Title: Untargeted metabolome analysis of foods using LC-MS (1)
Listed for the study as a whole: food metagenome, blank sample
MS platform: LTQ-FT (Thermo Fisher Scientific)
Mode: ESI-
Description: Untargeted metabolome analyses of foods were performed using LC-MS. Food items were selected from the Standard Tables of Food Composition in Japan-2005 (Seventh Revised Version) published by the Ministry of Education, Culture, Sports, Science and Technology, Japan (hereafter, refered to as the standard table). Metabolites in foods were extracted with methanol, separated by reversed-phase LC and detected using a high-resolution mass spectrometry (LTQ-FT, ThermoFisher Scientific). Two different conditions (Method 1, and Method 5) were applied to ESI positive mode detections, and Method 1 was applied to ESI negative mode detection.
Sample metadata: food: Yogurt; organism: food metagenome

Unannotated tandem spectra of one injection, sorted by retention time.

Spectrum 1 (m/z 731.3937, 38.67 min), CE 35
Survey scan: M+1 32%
m/z|Int.
556.483|57
654.416|73
672.525|63
684.335|168
702.461|1000
703.587|214
714.446|257

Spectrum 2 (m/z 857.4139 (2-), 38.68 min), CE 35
m/z|Int.
646.597|87
658.609|53
667.498|77
686.313|106
695.393|237
696.714|50
700.483|56
701.149|56
707.449|44
709.655|421
716.447|73
718.477|771
737.341|77
749.739|212
758.502|1000
767.489|817
799.456|296
808.481|673
839.839|472
1293.717|311
1311.729|162
1335.679|47
1419.774|151
1420.777|56
1437.680|343
1455.731|50
1599.861|59
1617.741|55

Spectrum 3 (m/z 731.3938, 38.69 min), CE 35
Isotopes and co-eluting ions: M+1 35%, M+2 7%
m/z|Int.
556.455|44
654.321|77
672.545|63
684.426|142
702.401|1000
703.562|226
714.434|275
715.594|56

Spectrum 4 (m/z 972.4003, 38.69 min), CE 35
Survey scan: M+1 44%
m/z|Int.
327.015|41
439.797|82
540.286|64
715.175|41
731.525|802
780.730|47
795.521|52
811.380|194
839.539|245
842.522|46
864.179|60
874.701|82
881.690|1000
883.724|179
884.533|142
909.510|249
910.503|364
919.837|49
923.486|63
927.456|555
928.501|445
929.521|40
936.435|125
941.838|107
942.619|77
953.420|520
954.451|522

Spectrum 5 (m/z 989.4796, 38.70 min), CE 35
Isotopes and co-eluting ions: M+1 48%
m/z|Int.
685.436|52
728.559|59
729.463|116
858.490|80
876.630|96
884.588|44
902.498|70
910.488|47
911.506|66
927.993|63
928.686|305
929.572|262
930.531|55
946.478|1000
947.541|240
954.491|89
955.499|133
972.518|905
973.508|889
974.484|152

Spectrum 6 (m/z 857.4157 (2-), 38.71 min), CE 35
m/z|Int.
646.451|78
686.402|72
688.615|54
695.464|334
700.719|113
709.567|503
716.542|92
718.496|754
737.374|40
749.822|179
758.482|829
767.458|782
779.394|40
791.065|68
799.528|427
808.507|1000
840.008|481
1293.845|289
1311.663|121
1335.716|45
1373.556|43
1419.643|165
1437.766|327
1455.793|76
1599.789|65
1617.749|110

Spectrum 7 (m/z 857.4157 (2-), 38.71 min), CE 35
m/z|Int.
637.542|51
646.670|52
687.067|69
695.399|287
696.193|53
700.980|111
709.628|447
716.608|47
718.484|464
719.134|193
749.833|163
758.648|1000
767.703|584
799.707|283
808.701|712
839.807|270
840.680|133
978.396|60
1293.701|124
1294.504|77
1311.527|46
1312.588|60
1336.917|52
1419.619|153
1420.752|95
1437.775|125
1438.750|104
1617.590|47

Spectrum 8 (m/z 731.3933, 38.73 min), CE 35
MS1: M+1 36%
m/z|Int.
556.433|53
654.427|61
672.521|57
684.409|172
702.435|1000
703.449|236
714.412|270
715.470|53

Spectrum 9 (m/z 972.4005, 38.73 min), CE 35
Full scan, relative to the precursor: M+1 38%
m/z|Int.
421.076|45
488.418|53
673.346|53
710.641|94
714.572|46
731.419|1000
775.716|43
795.411|73
811.266|95
821.521|59
839.388|224
857.436|98
865.921|70
881.461|316
882.622|65
885.123|71
891.095|73
892.551|65
909.619|168
910.611|86
918.400|44
927.334|605
928.506|388
935.569|56
936.476|82
953.484|548
954.520|525
955.831|60

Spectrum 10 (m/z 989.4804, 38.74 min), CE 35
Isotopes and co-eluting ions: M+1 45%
m/z|Int.
728.398|53
729.401|107
858.451|63
876.530|79
884.489|41
902.493|64
911.531|66
927.900|60
928.579|262
929.478|296
930.551|73
946.454|1000
947.581|279
954.467|92
955.419|123
972.506|856
973.481|892
974.558|173

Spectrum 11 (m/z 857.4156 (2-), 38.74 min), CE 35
m/z|Int.
539.355|61
646.627|136
658.490|47
686.475|96
688.506|75
695.533|352
700.745|160
707.514|63
709.526|430
716.538|81
718.467|838
737.565|58
749.757|261
758.472|981
767.503|860
799.526|388
808.480|1000
839.916|675
1276.707|59
1293.677|254
1311.823|126
1335.815|56
1419.681|193
1420.850|50
1437.743|364
1455.696|70
1599.642|47
1617.667|78

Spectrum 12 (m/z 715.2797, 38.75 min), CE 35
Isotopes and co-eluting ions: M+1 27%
m/z|Int.
357.204|41
455.174|92
467.257|52
635.390|53
653.290|246
671.348|497
679.332|75
684.453|41
697.291|1000

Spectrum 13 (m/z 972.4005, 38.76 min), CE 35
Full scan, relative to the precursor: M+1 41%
m/z|Int.
413.142|49
703.784|77
731.360|1000
745.087|45
750.299|46
779.530|91
811.273|229
811.936|68
839.363|242
873.525|51
881.103|305
892.346|70
909.391|140
910.528|163
927.405|537
928.607|317
934.352|45
936.473|319
942.778|48
953.451|375
954.571|649

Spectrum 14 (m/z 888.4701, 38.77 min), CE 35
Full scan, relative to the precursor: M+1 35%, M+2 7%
m/z|Int.
656.482|128
700.436|139
796.543|47
800.585|74
814.530|63
826.531|226
840.458|64
844.463|1000
858.535|137
870.530|448

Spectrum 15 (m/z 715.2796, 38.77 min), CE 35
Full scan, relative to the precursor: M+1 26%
m/z|Int.
357.227|48
455.258|98
467.248|56
635.278|43
653.405|218
671.367|539
679.381|107
684.421|55
697.343|1000
699.684|40

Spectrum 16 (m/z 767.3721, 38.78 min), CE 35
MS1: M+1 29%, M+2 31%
m/z|Int.
461.159|547
507.943|740
524.717|426
585.707|650
641.262|298
669.374|383
703.613|318
723.540|445
749.444|1000

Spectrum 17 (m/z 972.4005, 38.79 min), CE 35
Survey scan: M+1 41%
m/z|Int.
699.478|142
731.389|1000
732.450|482
734.720|56
793.326|57
799.645|61
804.284|47
810.947|68
811.552|676
839.445|51
840.544|56
879.486|236
882.467|118
891.410|279
893.392|87
909.506|437
911.017|67
925.891|92
928.473|642
929.675|776
936.514|119
937.424|122
938.482|232
943.629|100
950.695|209
954.510|451
955.612|813
958.572|100

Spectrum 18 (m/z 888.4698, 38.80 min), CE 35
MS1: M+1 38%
m/z|Int.
656.425|112
700.448|136
796.497|52
800.524|82
814.505|69
826.439|230
840.549|61
844.459|1000
858.516|151
870.486|417

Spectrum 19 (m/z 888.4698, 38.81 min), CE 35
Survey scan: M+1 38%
m/z|Int.
656.414|97
657.493|48
700.430|135
796.532|46
800.541|61
801.485|41
814.585|45
826.469|246
827.458|106
840.475|59
844.525|1000
845.479|401
858.485|119
859.451|63
870.472|423
871.458|165

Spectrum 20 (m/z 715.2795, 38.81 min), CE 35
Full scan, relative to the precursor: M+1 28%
m/z|Int.
411.127|42
455.252|105
467.269|47
635.266|42
653.295|230
671.341|532
679.351|86
697.321|1000
699.720|102

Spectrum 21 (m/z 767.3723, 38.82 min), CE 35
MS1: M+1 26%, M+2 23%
m/z|Int.
312.681|905
356.228|552
501.136|263
522.430|861
527.417|244
594.607|204
604.414|635
637.481|263
669.380|1000
723.217|304
724.969|263
749.527|402
750.301|567

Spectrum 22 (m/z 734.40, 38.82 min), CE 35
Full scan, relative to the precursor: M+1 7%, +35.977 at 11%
m/z|Int.
557.504|44
655.478|66
673.489|55
685.435|171
702.593|73
703.480|1000
704.550|215
715.426|299
716.532|52

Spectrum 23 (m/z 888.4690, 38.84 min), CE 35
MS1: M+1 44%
m/z|Int.
656.417|125
700.406|145
796.479|60
800.547|80
814.546|54
826.513|213
840.477|71
844.486|1000
858.559|116
870.430|373

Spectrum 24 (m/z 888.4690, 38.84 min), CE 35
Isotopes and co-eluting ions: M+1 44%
m/z|Int.
656.448|115
700.461|138
796.514|48
800.553|69
814.518|54
826.526|221
827.513|83
840.500|66
844.538|1000
845.513|363
858.504|125
859.528|47
870.478|432
871.526|148

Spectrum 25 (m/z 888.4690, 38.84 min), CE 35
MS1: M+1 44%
m/z|Int.
657.463|80
701.513|103
797.431|49
801.527|71
815.573|50
827.432|237
828.583|57
841.550|49
845.491|1000
846.559|328
859.464|142
871.436|406
872.497|127

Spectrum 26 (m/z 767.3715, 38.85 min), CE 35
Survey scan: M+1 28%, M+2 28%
m/z|Int.
337.924|267
534.391|323
568.179|357
654.952|822
679.408|285
723.294|970
737.395|932
745.583|1000

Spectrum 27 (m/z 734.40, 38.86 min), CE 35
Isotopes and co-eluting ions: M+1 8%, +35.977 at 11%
m/z|Int.
557.429|58
655.427|81
673.520|63
685.474|123
703.427|1000
704.532|225
715.459|252
716.549|65

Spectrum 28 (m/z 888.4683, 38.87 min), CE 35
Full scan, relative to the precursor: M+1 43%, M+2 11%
m/z|Int.
656.424|99
700.405|150
701.482|46
796.477|42
800.529|82
814.556|53
826.518|231
827.493|90
840.480|70
844.527|1000
845.517|380
858.489|121
870.440|444
871.503|161

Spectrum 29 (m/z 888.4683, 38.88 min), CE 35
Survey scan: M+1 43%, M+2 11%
m/z|Int.
657.456|99
701.452|129
797.477|41
801.525|69
815.537|46
827.519|188
828.559|74
841.527|61
845.456|1000
846.492|361
859.468|132
860.536|44
871.438|439
872.428|107

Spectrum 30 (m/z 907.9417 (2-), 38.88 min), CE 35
m/z|Int.
475.319|961
476.312|192
621.362|237
671.701|189
680.565|248
701.448|350
718.437|155
734.050|236
734.782|164
795.623|234
800.147|365
808.468|133
809.166|186
817.639|106
890.619|492
899.375|650
900.092|259
1097.582|905
1098.571|340
1099.566|114
1194.550|506
1195.604|263
1278.582|114
1279.606|125
1322.583|1000
1323.635|480
1324.628|179
1343.573|247

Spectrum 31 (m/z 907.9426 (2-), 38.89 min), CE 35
m/z|Int.
475.314|902
603.429|95
621.390|174
671.503|288
680.695|214
701.304|407
702.410|91
718.350|177
733.973|329
744.805|127
795.672|226
799.972|281
808.704|270
817.599|189
877.119|96
890.678|293
891.519|126
899.420|354
1097.645|841
1098.575|345
1194.624|612
1195.578|213
1278.694|128
1305.596|108
1322.636|1000
1323.649|311
1343.465|225
1344.501|191

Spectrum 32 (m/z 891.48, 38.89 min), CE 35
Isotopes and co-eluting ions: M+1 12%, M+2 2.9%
m/z|Int.
658.396|55
701.455|40
702.467|85
802.484|66
803.510|40
816.436|56
828.501|169
829.514|61
842.541|54
846.427|1000
847.569|304
860.495|119
872.442|389
873.456|119

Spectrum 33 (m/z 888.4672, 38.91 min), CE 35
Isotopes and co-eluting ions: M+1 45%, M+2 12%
m/z|Int.
656.570|44
657.466|83
701.459|122
797.525|42
801.492|63
802.573|43
815.479|67
827.415|223
828.547|84
841.466|52
845.468|1000
846.507|398
859.489|127
860.462|49
871.444|436
872.474|160

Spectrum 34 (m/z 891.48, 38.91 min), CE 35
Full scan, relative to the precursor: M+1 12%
m/z|Int.
658.448|68
701.598|46
702.477|98
802.513|70
816.528|55
827.602|44
828.492|204
829.595|64
842.445|72
845.803|176
846.539|1000
847.472|379
860.516|135
861.585|47
872.450|461
873.535|145

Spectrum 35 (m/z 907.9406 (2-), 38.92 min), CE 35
m/z|Int.
475.317|874
476.390|128
604.478|126
621.352|184
671.574|257
680.640|163
701.427|310
718.536|121
733.988|209
795.333|104
800.129|374
808.541|102
817.423|102
877.256|104
890.389|201
891.234|222
899.346|374
900.125|132
1097.650|716
1098.610|240
1194.652|554
1195.609|136
1232.709|166
1278.565|165
1322.618|1000
1323.695|314
1343.582|177
1344.703|157

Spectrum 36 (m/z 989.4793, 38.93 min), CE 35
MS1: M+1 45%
m/z|Int.
684.409|97
728.504|130
839.503|71
883.597|49
901.483|79
909.472|74
910.605|61
927.436|426
928.552|273
945.570|936
953.368|125
954.323|110
966.821|55
967.574|395
971.479|1000
972.487|554

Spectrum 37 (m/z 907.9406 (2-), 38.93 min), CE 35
m/z|Int.
475.345|830
476.302|154
604.376|128
621.430|200
671.559|271
680.491|105
701.364|277
718.540|109
734.158|454
735.239|133
795.713|282
800.195|174
808.740|367
817.769|151
877.293|103
890.548|217
891.366|294
899.504|740
1097.604|653
1098.661|416
1099.789|118
1194.632|542
1195.606|221
1322.595|1000
1323.653|459
1324.740|112
1343.694|226
1344.679|154

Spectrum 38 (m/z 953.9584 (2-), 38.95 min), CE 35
m/z|Int.
534.336|40
804.457|145
821.476|41
896.486|201
897.153|63
905.303|1000
988.591|52
1005.637|128
1006.676|45

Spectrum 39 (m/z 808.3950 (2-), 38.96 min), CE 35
m/z|Int.
475.318|750
476.250|87
603.387|94
616.111|174
621.469|81
634.669|124
662.688|62
671.614|742
680.510|159
696.076|135
701.410|172
718.260|260
777.717|111
790.805|590
791.608|803
799.779|1000
800.489|107
898.504|394
899.620|110
995.554|246
996.536|73
1079.633|71
1105.533|68
1106.567|88
1123.621|746
1124.528|207
1232.593|310
1233.714|91

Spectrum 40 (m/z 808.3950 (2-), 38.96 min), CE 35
m/z|Int.
475.309|512
476.354|106
604.384|43
621.391|98
634.687|143
662.779|47
671.672|500
680.709|101
696.217|89
701.362|105
718.404|143
773.016|47
790.868|291
791.685|568
792.545|63
799.807|1000
800.646|238
898.538|222
899.615|84
995.576|132
996.529|94
1105.770|40
1123.541|370
1124.520|202
1125.629|44
1232.578|155
1233.609|61

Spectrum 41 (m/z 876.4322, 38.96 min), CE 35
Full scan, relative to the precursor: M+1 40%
m/z|Int.
602.513|47
628.511|68
646.518|144
701.410|43
727.570|53
740.534|62
752.472|41
757.472|78
770.489|106
784.536|285
796.438|196
802.525|97
814.480|1000
828.447|310
832.507|716
840.436|42
846.506|626
858.379|706

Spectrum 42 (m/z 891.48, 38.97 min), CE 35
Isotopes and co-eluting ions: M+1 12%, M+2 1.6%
m/z|Int.
658.478|75
701.423|41
702.428|114
798.669|46
802.510|73
816.487|50
828.497|209
829.594|83
842.467|65
845.794|156
846.579|1000
847.520|359
860.465|131
861.572|46
872.429|466
873.459|150

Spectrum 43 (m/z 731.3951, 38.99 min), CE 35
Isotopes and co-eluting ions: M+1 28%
m/z|Int.
555.409|54
653.436|72
671.567|100
683.427|149
701.457|1000
713.441|284

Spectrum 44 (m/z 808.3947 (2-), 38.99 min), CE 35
m/z|Int.
475.298|700
476.314|112
603.400|77
615.972|151
621.451|108
634.589|183
662.847|59
671.628|547
680.384|95
681.064|68
695.879|121
696.624|63
701.412|180
718.278|240
790.849|386
791.529|844
799.852|1000
898.555|352
899.659|111
995.462|209
996.583|128
1079.651|66
1105.534|61
1106.518|113
1123.576|617
1124.654|163
1232.657|148
1233.594|133

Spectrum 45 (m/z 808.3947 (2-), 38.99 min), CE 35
m/z|Int.
475.316|571
476.274|145
603.439|62
604.435|69
616.075|138
621.408|114
634.660|131
671.666|525
672.472|53
680.613|176
696.122|126
701.254|173
718.218|194
790.830|253
791.616|711
792.653|60
799.774|1000
800.647|338
898.573|297
899.577|111
995.565|287
996.591|88
1106.611|61
1123.596|583
1124.611|233
1125.658|56
1232.553|232
1233.607|102

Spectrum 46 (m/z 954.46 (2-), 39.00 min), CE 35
m/z|Int.
804.458|134
821.472|47
896.361|204
897.137|69
905.281|1000
988.529|50
1005.630|123
1006.608|46

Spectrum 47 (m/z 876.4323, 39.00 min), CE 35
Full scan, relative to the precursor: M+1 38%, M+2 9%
m/z|Int.
628.411|58
646.522|156
701.390|41
727.512|78
740.542|57
752.444|45
757.495|78
766.440|51
770.530|125
784.495|270
796.440|196
802.463|119
814.454|1000
828.425|318
832.497|729
840.552|82
846.456|649
858.408|767

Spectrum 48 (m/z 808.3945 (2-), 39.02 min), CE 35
m/z|Int.
475.315|565
476.341|80
616.065|193
621.333|96
625.743|53
634.579|140
662.713|86
671.629|574
680.410|131
681.068|63
696.203|95
701.176|201
718.283|189
777.740|56
790.850|439
791.589|685
799.779|1000
800.617|91
898.518|316
899.588|75
995.513|295
996.562|110
1105.544|62
1106.586|77
1123.629|565
1124.557|223
1232.549|172
1233.612|86

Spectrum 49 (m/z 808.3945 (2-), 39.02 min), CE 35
m/z|Int.
475.293|472
476.379|98
603.406|73
604.458|61
616.069|161
621.404|133
634.641|127
671.629|549
680.735|110
695.967|92
696.778|69
701.486|74
718.296|262
790.853|242
791.509|409
792.141|309
799.756|1000
800.563|238
898.538|270
899.586|138
995.613|229
996.578|48
1079.872|52
1106.513|62
1123.559|452
1124.511|202
1232.549|107
1233.574|95

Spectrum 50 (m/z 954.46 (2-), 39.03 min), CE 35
m/z|Int.
804.430|129
856.241|49
896.410|155
897.065|66
905.291|1000
1005.619|97

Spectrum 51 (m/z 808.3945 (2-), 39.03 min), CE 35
m/z|Int.
475.309|458
476.322|109
604.463|41
616.181|106
621.424|105
634.484|102
671.697|324
672.620|102
681.235|51
696.128|104
701.400|87
718.299|158
790.636|127
791.326|358
792.093|304
799.477|390
800.148|1000
801.039|129
898.529|183
899.523|110
900.714|40
995.500|197
996.535|84
1123.582|319
1124.556|251
1125.653|65
1232.520|78
1233.648|108
